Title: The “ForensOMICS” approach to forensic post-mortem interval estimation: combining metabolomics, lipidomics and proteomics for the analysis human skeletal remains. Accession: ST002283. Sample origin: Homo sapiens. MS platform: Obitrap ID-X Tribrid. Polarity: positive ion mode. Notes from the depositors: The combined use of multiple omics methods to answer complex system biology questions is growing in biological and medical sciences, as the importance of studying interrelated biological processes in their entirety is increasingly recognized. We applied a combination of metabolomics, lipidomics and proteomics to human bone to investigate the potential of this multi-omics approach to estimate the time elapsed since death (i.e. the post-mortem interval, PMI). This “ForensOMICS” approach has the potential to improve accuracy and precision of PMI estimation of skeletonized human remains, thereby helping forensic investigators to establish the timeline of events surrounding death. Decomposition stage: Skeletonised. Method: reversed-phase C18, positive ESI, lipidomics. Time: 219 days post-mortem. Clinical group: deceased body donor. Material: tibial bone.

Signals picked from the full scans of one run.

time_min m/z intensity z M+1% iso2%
7.97 732.4959 4.8e5 - - -
7.97 759.5242 4.4e5 - - -
7.97 620.4396 4.4e5 - - -
7.97 487.3621 4.1e5 - - -
7.97 531.3882 4.1e5 - - -
7.97 429.3200 4.0e5 - - -
7.97 443.3369 3.8e5 - - -
7.97 575.4145 3.3e5 - - -
7.97 909.2413 2.8e5 - - -
7.97 558.4486 2.6e5 - - -
7.97 708.7499 2.6e5 - - -
7.97 444.3362 2.6e5 - - -
7.97 602.4746 2.4e5 - - -
7.97 762.5569 2.4e5 - - -
7.97 378.3322 2.3e5 - - -
7.97 619.4406 2.2e5 - - -
7.97 608.0996 2.0e5 - - -
7.98 651.7923 2.5e5 - - -
7.98 746.6047 2.3e5 - - -
7.98 780.5898 2.0e5 - - -
7.99 549.0639 5.2e5 - - -
7.99 514.3776 1.9e5 - - -
8.01 728.6286 2.5e5 - - -
8.01 514.4236 2.1e5 - - -
8.01 910.2402 1.8e5 - - -
8.02 1082.8067 1.9e5 - - -
8.02 822.6031 1.9e5 - - -
8.03 534.5260 3.5e5 - - -
8.03 593.0901 3.3e5 - - -
8.03 637.1165 3.0e5 - - -
8.03 642.4806 2.7e5 - - -
8.03 727.5285 2.6e5 - - -
8.03 561.3994 2.1e5 - - -
8.03 848.6326 2.1e5 - - -
8.03 470.8540 2.0e5 - - -
8.03 642.5161 1.9e5 - - -
8.03 568.5828 1.9e5 - - -
8.04 662.5891 1.0e6 1 54 -
8.04 727.6263 5.1e5 - - -
8.04 663.5556 4.5e5 - - -
